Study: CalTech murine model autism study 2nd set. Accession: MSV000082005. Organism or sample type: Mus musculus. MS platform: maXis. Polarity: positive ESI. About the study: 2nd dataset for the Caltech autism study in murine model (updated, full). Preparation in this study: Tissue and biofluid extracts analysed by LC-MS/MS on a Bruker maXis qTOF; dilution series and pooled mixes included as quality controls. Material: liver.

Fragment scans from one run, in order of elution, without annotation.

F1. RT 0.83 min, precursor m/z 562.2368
294.1558 100
276.1444 92
230.1375 15
258.1341 15
277.1508 13
295.1608 8
137.0456 5
132.1003 5
248.1503 4
269.0861 4
159.0285 4
291.0717 4
161.0707 3
308.0910 2
307.0799 2
220.0806 2
388.1082 2
128.1065 2
212.1320 2
259.1351 1
296.1707 1
210.1103 1
160.0254 1
184.0612 1
144.1017 1
232.1436 1
231.1434 1
138.0491 1
194.1249 1
278.1442 1

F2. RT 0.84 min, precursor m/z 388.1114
379.1066 100
370.1016 46
130.0498 33
346.0906 21
231.0461 18
84.0434 17
380.1082 13
177.0325 11
127.0376 10
208.0596 9
388.1118 9
243.0411 8
371.1000 8
238.0732 7
235.0179 7
307.0845 6
361.0959 6
136.0619 5
142.0319 5
245.0548 5
257.0801 4
386.1160 4
244.0494 4
355.0742 4
212.0888 4
362.0867 4
136.0401 3
291.0688 3
347.0928 3
140.0174 3
179.0529 3
145.0506 3
313.0816 3
315.0889 3
162.0219 3
215.0535 3

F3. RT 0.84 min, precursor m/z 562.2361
294.1553 100
276.1451 90
230.1397 21
277.1467 17
258.1348 15
295.1604 14
137.0460 9
132.1035 7
291.0699 6
231.1394 4
259.1393 3
220.0847 3
388.1042 2
269.0895 2
249.1550 2
159.0271 2
212.1285 2
278.1494 2
213.1339 2
292.0717 2
295.1285 2
296.1581 1
142.0495 1
248.1483 1
263.0602 1
161.0702 1
144.0986 1
216.1207 1
297.1770 1
170.9644 1
131.0349 1
276.0754 1
294.0327 1
294.0920 1
429.7186 1
291.1080 1

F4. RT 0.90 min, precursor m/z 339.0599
97.0278 100
337.1034 18
98.0315 12
227.0704 8
227.0248 6
166.0523 6
302.1234 6
339.0557 5
166.0856 4
120.0801 4
99.0444 3
140.0146 3
148.0428 3
292.0193 2
155.0471 2
169.0626 2
228.0743 2
253.1294 2
298.2176 2
216.1197 2
321.0010 2
85.0295 2
112.0527 2
113.0320 2
167.0889 2
120.0411 2
164.1120 2
298.0552 2
303.0823 2
84.0405 2
130.0473 2
188.9918 2
278.0824 2
176.0914 2
225.0796 2
319.1462 2

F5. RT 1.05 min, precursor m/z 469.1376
137.0471 100
379.1053 78
460.1305 63
451.1283 53
442.1175 32
177.0346 28
421.0740 26
329.0416 25
85.0272 24
145.0507 22
346.0868 19
231.0439 19
257.0741 19
370.1003 19
159.0272 18
208.0606 18
115.0367 17
178.0280 17
452.1234 16
224.0403 15
274.0948 15
211.0205 14
371.0891 14
130.0543 14
422.1101 14
433.1107 14
127.0408 13
190.0478 13
244.0486 12
461.1256 12
220.0572 12
450.3543 12
81.0363 11
292.1138 11
311.0343 11
111.0761 11

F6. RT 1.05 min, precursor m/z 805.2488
137.0457 100
269.0879 34
537.1773 19
138.0507 5
538.1697 4
270.0956 4
356.1131 3
136.0621 3
622.0236 3
290.0542 3
374.0584 2
252.0835 2
537.1185 2
538.1320 2
137.9975 2
159.0246 2
269.0367 2
269.8795 2
537.9716 2
440.2680 2
558.1544 2
209.0628 2
345.0575 2
472.1135 2
128.0390 1
407.0013 1
538.2207 1
242.9644 1
347.0413 1
447.1547 1
540.1445 1
308.0886 1
274.1203 1
311.0358 1
413.1516 1
452.1215 1

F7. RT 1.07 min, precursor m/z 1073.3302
137.0457 100
537.1694 73
269.0887 46
538.1715 19
270.0917 8
138.0481 5
539.1741 3
805.2371 2
271.0926 2
467.7283 1
402.1353 1
805.2933 1
268.9783 1
939.3115 1
538.1100 1
453.4536 1
139.0476 1
153.0635 1
156.0764 1

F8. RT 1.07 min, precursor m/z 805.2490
137.0458 100
269.0891 50
537.1698 22
138.0502 8
538.1745 4
329.0516 3
270.0904 3
487.1918 2
273.3342 2
408.3484 2
154.0597 2
552.1951 2
537.1082 1
412.8919 1
119.0331 1
284.0338 1
537.2332 1
173.0896 1
325.1128 1
208.0616 1
422.0637 1
543.0573 1
715.0582 1
272.0678 1
362.0188 1
373.0468 1
385.0630 1
794.3760 1

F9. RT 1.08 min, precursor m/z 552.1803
152.0572 100
284.0993 42
137.0461 16
285.1028 7
224.0378 5
422.1037 4
356.0784 4
153.0576 3
138.0468 3
329.0426 3
269.0843 2
135.0281 2
421.0772 1
152.0017 1
460.1211 1
136.0406 1
549.4912 1
290.0605 1

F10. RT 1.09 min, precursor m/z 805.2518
137.0457 100
269.0900 50
537.1705 16
138.0459 8
538.1750 7
270.0889 5
539.1857 3
401.1287 2
139.0515 2
238.0737 1
269.8400 1
537.1163 1
540.1713 1
137.0792 1
392.0780 1
449.0585 1
299.1280 1
155.0803 1
248.0278 1
224.0313 1
269.0023 1

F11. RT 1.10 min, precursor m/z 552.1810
152.0568 100
284.1002 49
137.0455 12
153.0578 6
285.1067 5
135.0316 4
224.0395 4
422.1042 3
269.0851 3
329.0447 3
311.0309 3
330.0404 2
356.0834 2
518.1679 1
286.1105 1
284.0295 1
290.0750 1

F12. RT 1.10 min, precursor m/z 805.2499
137.0461 100
269.0892 39
537.1702 17
538.1757 6
270.0898 5
138.0464 4
675.0919 1
119.0357 1
537.0202 1
340.1073 1
540.1701 1
539.1702 1
560.1552 1
181.1106 1
386.1774 1

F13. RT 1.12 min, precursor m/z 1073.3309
137.0461 100
537.1688 79
269.0885 71
538.1723 18
270.0923 12
138.0528 6
539.1830 2
136.9982 2
271.0894 2
284.0976 1
630.1749 1
390.1384 1
756.0174 1
421.0961 1
537.2708 1
700.0862 1
287.1303 1
537.2479 1

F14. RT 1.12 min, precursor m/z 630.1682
362.0873 100
136.0622 90
363.0868 17
137.0653 6
362.0218 4
364.1045 3
365.1255 3
250.0932 2
97.0284 2
119.0370 2
152.0529 2
166.1003 2
469.1075 2
615.0357 2
137.0447 2
316.1054 2
558.1033 2
272.0477 2
572.0376 2
217.0307 2
496.1516 2
300.0440 1
627.2648 1
159.0286 1
232.0405 1
269.0931 1
375.0152 1
235.0216 1
136.0333 1
153.0372 1
501.0153 1
628.1642 1
463.1243 1
325.1180 1
385.2481 1
120.0810 1

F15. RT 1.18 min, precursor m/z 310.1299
166.0871 100
120.0796 61
292.1127 35
293.1257 17
308.1386 17
228.0675 17
121.0811 17
156.0798 16
246.1182 16
290.0971 14
128.9858 14
143.0587 14
161.0671 14
131.0477 13
127.0353 13
136.0628 12
244.0952 12
202.0869 11
245.1346 11
144.0158 10
155.1784 10
299.1711 10
201.0629 10
261.1311 9
267.0500 9
145.0651 8
264.1222 8
272.2031 8
130.0475 8
143.0143 8
292.0630 8
129.0667 7
283.0339 7
133.0777 7
239.0457 7
155.0610 7

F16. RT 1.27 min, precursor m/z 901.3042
325.1141 100
145.0492 54
163.0606 49
487.1647 18
166.0870 16
649.2208 11
488.1729 10
326.1191 10
164.0625 10
811.2633 9
568.1952 8
85.0292 7
127.0382 7
650.2256 5
812.2767 5
120.0825 4
270.0491 4
167.0919 4
289.0930 4
327.1099 3
497.1802 3
487.2160 2
344.0884 2
103.0369 2
311.1320 2
568.6970 2
256.1544 2
307.1138 2
487.6704 2
631.2098 2
91.0357 2
121.0860 2
145.0179 2
146.0522 2
813.2874 2
168.0926 2

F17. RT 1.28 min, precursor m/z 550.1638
550.1607 100
177.0355 61
541.1592 59
145.0504 57
532.1505 56
460.1293 49
379.1057 46
238.0707 42
532.6484 37
85.0257 35
469.1471 34
164.0687 33
541.6578 33
231.0470 32
243.0411 31
127.0426 24
278.0693 24
421.0901 23
245.0598 21
523.6562 21
542.1534 19
307.0801 19
380.1071 18
250.0938 18
461.1303 17
141.0192 17
208.0650 17
260.0638 17
386.1102 16
484.1155 16
136.0370 16
97.0308 15
209.0664 15
470.1289 15
346.0874 15
130.0493 14

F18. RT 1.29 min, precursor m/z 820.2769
325.1135 100
145.0499 52
163.0599 50
127.0399 47
487.1715 37
326.1142 30
85.0279 27
649.2129 24
146.0518 13
327.1181 12
488.1794 11
86.0345 10
489.1664 9
507.0529 9
550.6627 9
103.0430 8
318.0302 8
651.2255 8
136.0626 8
505.2155 8
530.0018 8
526.8358 7
208.0746 7
649.7718 7
677.2064 7
325.0312 7
492.1137 7
649.1642 7
164.0597 6
417.9621 6
462.1353 6
487.6718 6
812.2711 6
705.0142 6
137.0447 6
166.0812 6

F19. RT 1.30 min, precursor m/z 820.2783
325.1160 100
145.0485 52
163.0611 50
487.1649 36
649.2206 21
127.0387 13
650.2119 13
488.1717 12
326.1190 12
85.0253 11
128.0448 9
811.2781 9
97.0325 9
289.0991 8
568.1949 8
164.0603 8
129.1011 7
181.0690 7
550.1120 7
434.1138 6
539.9061 6
238.0270 6
310.1247 6
415.6692 6
550.1528 6
812.3657 6
176.9908 6
484.1857 6
778.1328 6
196.0787 5
525.1265 5
619.1256 5
629.4495 5
817.2093 5
146.0500 4
245.0625 4

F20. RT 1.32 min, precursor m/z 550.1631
460.1320 100
550.1635 89
541.1586 70
85.0274 53
145.0497 50
541.6613 46
532.1548 43
379.1032 40
451.1301 35
278.0702 34
243.0459 31
177.0325 29
388.1142 24
164.0720 23
231.0479 20
163.0601 20
421.0844 20
238.0694 18
142.0316 18
97.0278 17
494.1281 17
235.0213 16
288.0671 15
260.0601 15
245.0634 15
130.0498 15
274.0911 14
256.0833 13
136.0397 13
242.0519 13
87.0430 12
469.1367 12
461.1305 12
386.1013 11
532.6663 10
484.1156 10

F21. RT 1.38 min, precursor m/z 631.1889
631.1893 100
231.0455 46
550.6687 42
460.1279 33
541.1551 31
622.1865 30
127.0384 25
379.0847 25
325.1079 24
550.1553 24
355.0900 22
130.0491 22
379.1044 22
145.0488 21
421.0879 21
179.0510 21
451.1270 21
274.0842 20
310.1351 19
146.0575 19
99.1207 18
97.0274 17
431.1329 17
431.5182 17
163.0693 17
328.1409 16
475.1088 16
341.1948 15
87.0437 14
289.0902 14
541.6561 14
170.0296 13
181.0728 13
250.1030 13
472.2576 13
551.6682 13

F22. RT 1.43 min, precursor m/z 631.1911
631.1887 100
145.0488 47
460.1251 38
550.1679 37
622.1864 36
130.0503 30
550.6622 28
85.0280 26
231.0477 21
421.0817 21
163.0592 20
622.6929 19
226.0707 17
127.0384 17
208.0624 15
235.0215 14
469.1436 14
613.6757 13
274.0960 13
346.0873 13
541.6642 13
551.1466 12
541.1504 12
164.0725 12
243.0526 12
245.0609 12
470.1566 12
232.0510 11
137.0428 11
194.0853 10
629.1913 10
355.0816 10
256.0874 9
257.0879 9
470.7349 9
193.0658 9

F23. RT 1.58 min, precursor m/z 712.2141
712.2099 100
703.2161 44
238.0702 40
145.0488 37
421.0883 34
541.1484 27
388.1256 22
306.0714 21
695.2256 20
622.6878 20
127.0392 18
704.2159 18
275.0995 17
613.1946 17
243.0480 16
185.0439 15
551.1336 15
670.7073 15
177.0315 15
288.0722 15
385.1044 15
176.0922 15
442.1196 13
139.9940 12
274.0940 12
550.1292 12
164.0728 12
475.0956 12
695.6702 12
701.9607 12
709.1553 12
335.0018 12
387.1331 12
434.1025 11
451.1242 11
626.2760 11

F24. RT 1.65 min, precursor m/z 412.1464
412.1516 100
136.0633 67
137.0658 16
211.0372 8
295.0516 7
410.1758 7
136.0998 7
398.2522 7
137.0422 6
381.4596 6
353.8754 6
126.0529 6
149.0051 5
215.1129 5
374.1534 5
232.0852 5
243.0332 5
275.0288 5
299.0553 5
145.0594 5
88.0215 5
391.1895 5
208.0654 4
119.0373 4
181.0784 4
109.0260 4
129.1038 4
152.0466 4
153.0713 4
350.1124 4
110.0714 4
136.0204 4
325.1388 4
377.6650 4
130.1614 3
217.0727 3

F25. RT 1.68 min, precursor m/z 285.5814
130.0494 100
84.0445 39
254.0671 27
177.0327 17
277.0720 10
162.0236 9
131.0494 8
231.0354 8
263.0748 8
93.0599 7
155.0573 7
211.0660 6
232.0770 6
172.0476 6
179.0547 6
210.0020 5
137.0601 5
138.0400 5
239.1511 5
87.0470 5
238.0128 5
265.0854 5
142.0267 5
171.0557 5
185.0458 5
202.0264 5
208.0888 5
254.0237 5
268.0992 5
275.1008 5
112.0475 5
127.0924 5
134.0268 5
141.0815 5
152.0604 5
153.0654 5

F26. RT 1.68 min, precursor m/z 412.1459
412.1484 100
136.0615 57
232.0842 12
85.0280 7
410.1999 6
168.0727 5
152.0299 5
310.1827 4
394.1454 4
284.1347 4
323.0850 4
102.0485 4
137.0646 4
165.0557 4
171.1144 4
148.0650 3
127.0426 3
194.0831 3
341.2301 3
249.0338 3
362.0609 3
393.1837 3
157.0312 3
338.9642 3
140.0674 3
171.0595 3
350.9161 3
133.0094 3
240.0617 3
273.0857 3
312.1783 3
339.2232 3
195.0413 3
212.1021 3
223.0468 3
400.8329 3

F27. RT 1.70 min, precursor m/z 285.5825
130.0493 100
254.0639 66
84.0442 54
221.0607 31
177.0352 26
248.0681 24
76.0364 21
134.0332 20
277.0702 19
131.0529 19
222.0571 19
266.1348 18
178.0375 17
152.0584 16
243.0470 14
179.0541 14
255.0406 14
136.0624 14
278.0744 13
265.0791 12
191.0300 12
138.0482 11
209.0430 11
220.0463 11
213.0731 11
233.9815 10
126.0537 10
173.1128 10
273.0463 10
243.0110 10
267.1447 10
82.9487 9
136.0421 9
120.0112 9
153.0465 9
154.0625 9

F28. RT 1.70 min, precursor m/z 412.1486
136.0624 100
412.1458 69
137.0629 8
97.0326 8
130.0490 7
127.0365 7
197.9953 7
219.9648 7
250.0923 7
132.0718 6
303.1567 6
398.8540 6
410.2341 5
152.0600 5
129.1039 5
197.1232 5
217.0665 5
266.0973 4
286.8933 4
221.0639 4
221.0389 4
197.9234 4
233.0858 4
123.0555 3
232.0812 3
319.0540 3
404.9928 3
391.2655 3
99.0467 3
306.2526 3
403.2074 3
410.1460 3
288.8009 3

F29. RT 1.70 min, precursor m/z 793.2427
793.2477 100
145.0487 41
785.2451 22
712.2282 20
274.0877 19
177.0332 18
422.0968 17
550.1246 17
550.5292 16
162.0212 14
758.2009 14
386.1020 14
369.0808 13
468.5410 13
435.0734 12
144.0702 11
235.0435 11
308.0988 11
309.2324 11
144.0579 11
163.0682 11
275.0720 10
348.0066 10
136.0688 10
258.1404 10
285.0532 10
314.1476 10
231.0439 9
245.0496 9
703.7005 9
712.7504 9
226.0767 9
423.0721 9
173.0102 9
385.1061 9
647.1442 9

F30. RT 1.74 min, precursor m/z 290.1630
290.1589 100
111.0457 9
132.9969 7
130.0856 7
88.0205 6
272.1162 6
263.0615 6
187.1407 6
201.0946 6
144.0967 6
101.0585 6
231.0869 6
256.9462 5
167.0708 5
213.0712 5
85.0272 4
120.0807 3
232.0853 3

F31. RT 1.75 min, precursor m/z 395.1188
386.1111 100
377.1121 84
265.0821 45
130.0500 27
84.0466 25
347.0591 22
248.0612 21
162.0565 20
395.1211 19
387.1148 19
319.0925 18
231.0461 18
378.1160 16
265.0425 16
353.0927 15
363.0789 15
128.0456 15
177.0325 15
203.0619 15
298.0626 14
165.0651 13
267.0705 13
243.0425 13
349.0905 13
386.0557 12
168.0789 12
179.0581 12
377.3109 11
177.0892 11
208.0705 11
303.0443 11
354.1128 11
374.0076 11
320.0928 11
341.0538 11
359.0929 11

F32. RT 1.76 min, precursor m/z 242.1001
242.0978 100
101.1058 13
124.0761 11
197.1115 10
224.0862 9
99.1167 8
223.1116 7
215.0641 7
171.0660 6

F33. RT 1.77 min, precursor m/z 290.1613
290.1581 100
85.0278 21
213.0775 14
111.0430 12
129.0816 9
129.0549 8
274.0023 8
175.1200 7
187.1455 7
204.0893 7
176.9377 7
205.1415 6
288.2133 6
101.0618 6
230.9303 6
231.0923 6
205.0463 5
151.0751 5
159.1180 5
272.1790 5
226.1127 5
119.0839 5
144.1078 5
251.0697 5
267.1793 4
142.0620 4
235.1213 4
158.9018 4
279.9292 4
279.3221 3

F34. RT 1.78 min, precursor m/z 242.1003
242.1025 100
86.0959 14
215.1031 11
153.0420 10
216.9269 10
174.0590 8
164.9877 8
189.0503 8
191.0257 8
131.9760 7
186.1214 5
130.0471 4

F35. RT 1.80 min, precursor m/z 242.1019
242.1021 100
239.0217 11
179.0800 11
155.0298 9
159.0407 9
128.9508 8
168.9519 8
153.0585 8
131.0498 7
196.9796 6
199.0274 6
203.1077 6
225.0365 6
213.0489 6
188.0331 6
201.0325 6
143.0404 4
169.0108 4

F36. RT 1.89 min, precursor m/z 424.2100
220.1204 100
205.0965 39
188.0711 35
146.0628 21
380.2078 11
242.0969 10
206.1029 8
189.0717 8
85.0311 8
242.0719 7
274.0432 7
333.9506 7
128.0625 7
179.0525 7
221.1278 7
241.0907 7
97.0395 6
170.0615 6
97.0644 6
188.1034 6
144.0470 6
308.0798 6
90.0531 6
141.0264 6
210.1171 6
314.6966 6
369.1604 6
261.0566 5
243.1120 5
309.0607 5
154.0830 5
197.0692 5
246.1333 5
348.0742 5
194.0811 5
331.2223 5

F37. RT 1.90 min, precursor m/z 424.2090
220.1163 100
205.0976 50
188.0741 36
202.1122 28
184.0990 16
221.1239 11
422.1651 10
146.0557 9
404.1520 9
128.0376 7
399.0089 7
242.1015 7
220.0812 7
408.1918 7
120.0800 7
211.1363 7
179.0446 6
408.1221 6
412.6604 6
145.0504 6
257.0316 6
120.9657 6
152.9950 6
261.0531 6
288.8236 6
395.0137 6
369.1672 5
168.0782 5
178.0531 5
280.0129 5
132.0820 5
232.9726 5
422.1305 5
142.0271 4
390.1425 4
142.0860 4

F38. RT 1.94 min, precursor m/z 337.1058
337.1053 100
335.1332 20
136.0607 14
102.0566 13
321.1494 12
266.9917 12
322.1462 11
237.0693 11
275.1524 10
205.1023 9
317.1369 9
188.0685 9
318.0668 9
113.0581 8
139.0809 8
195.1553 8
131.0454 8
149.0128 8
244.1680 8
166.0926 8
230.1401 7
293.1009 7
176.1532 7
335.0937 7
147.0839 7
186.0498 6
190.9423 6
242.9846 6
273.1287 6
126.0544 4
173.1114 4

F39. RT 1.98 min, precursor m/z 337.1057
337.1049 100
136.0621 19
335.0998 19
86.0989 16
335.1362 16
312.0764 15
173.1104 15
76.0245 13
137.0662 13
138.0788 13
192.9080 13
219.1090 12
327.0711 12
212.1124 11
187.0475 11
128.0721 10
185.0604 10
198.0843 10
156.0602 9
259.0932 9
319.3009 9
109.1014 8
308.0461 8
157.0703 8
263.0036 8
205.0916 7
289.0681 6
331.2002 6
280.9479 6
300.1360 6

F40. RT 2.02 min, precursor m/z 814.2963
310.1333 100
814.2842 62
311.1377 44
292.1187 34
244.0961 32
264.1249 24
120.0805 23
472.1829 22
557.5575 15
127.0351 13
205.1001 13
166.0854 12
243.0427 12
293.1317 11
606.0800 11
483.9211 10
685.9972 10
796.2791 10
85.0298 10
145.0234 10
309.9854 10
605.9899 10
144.0799 10
334.9874 10
590.0895 10
687.9780 10
132.0852 9
455.0035 9
811.3450 9
178.0830 8
550.1120 8
652.2975 8
266.0670 8
189.0566 7
307.1652 7
318.0386 7
